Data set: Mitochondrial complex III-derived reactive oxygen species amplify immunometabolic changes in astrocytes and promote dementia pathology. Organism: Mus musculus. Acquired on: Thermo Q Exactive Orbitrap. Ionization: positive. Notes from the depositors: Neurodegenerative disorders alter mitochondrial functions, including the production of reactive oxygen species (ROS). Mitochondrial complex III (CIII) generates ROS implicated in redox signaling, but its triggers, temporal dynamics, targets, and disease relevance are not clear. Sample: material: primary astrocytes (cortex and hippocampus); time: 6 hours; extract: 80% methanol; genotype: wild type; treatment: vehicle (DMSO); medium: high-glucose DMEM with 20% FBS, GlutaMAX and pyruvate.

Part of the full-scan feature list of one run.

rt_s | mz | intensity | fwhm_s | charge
497 | 159.112 | 5.9e5 | 14 | 1
497 | 317.155 | 5.8e5 | 10 | 1
498 | 118.086 | 6.0e7 | 14 | 1
498 | 72.081 | 3.0e6 | 7 | 1
502 | 116.070 | 3.2e7 | 14 | 1
502 | 72.081 | 2.5e6 | 7 | -
502 | 170.092 | 2.4e6 | 17 | 1
502 | 117.074 | 1.8e6 | 14 | 1
503 | 239.087 | 7.7e5 | 14 | 1
506 | 104.107 | 4.2e6 | 5 | -
510 | 183.061 | 1.2e6 | 231 | -
511 | 123.055 | 5.7e5 | 149 | -
515 | 206.077 | 8.5e6 | 223 | 1
516 | 223.041 | 6.5e5 | 27 | 1
517 | 206.027 | 8.1e5 | 54 | -
522 | 104.107 | 3.0e7 | 5 | -
527 | 162.112 | 3.5e7 | 11 | 1
527 | 160.133 | 3.6e6 | 10 | 1
527 | 83.060 | 3.6e6 | 11 | -
527 | 136.075 | 1.0e6 | 5 | -
528 | 146.117 | 4.5e6 | 11 | 1
531 | 98.071 | 6.5e5 | 5 | -
533 | 104.107 | 2.3e8 | 6 | 1
533 | 136.075 | 2.5e6 | 6 | -
533 | 280.138 | 5.8e5 | 17 | 1
536 | 105.104 | 8.8e5 | 8 | -
536 | 221.185 | 6.5e5 | 6 | -
537 | 104.107 | 2.4e8 | 7 | 1
538 | 165.054 | 2.7e6 | 12 | 1
538 | 384.113 | 1.1e6 | 16 | 1
538 | 305.097 | 9.3e5 | 19 | 1
538 | 123.044 | 6.9e5 | 16 | 1
538 | 565.187 | 5.3e5 | 11 | 1
539 | 182.081 | 2.9e7 | 16 | 1
539 | 136.075 | 3.0e6 | 10 | 1
539 | 263.060 | 2.8e6 | 23 | 1
539 | 166.051 | 2.5e6 | 168 | 1
539 | 225.071 | 2.4e6 | 121 | 1
539 | 166.054 | 7.9e5 | 33 | 1
539 | 184.045 | 7.6e5 | 75 | -
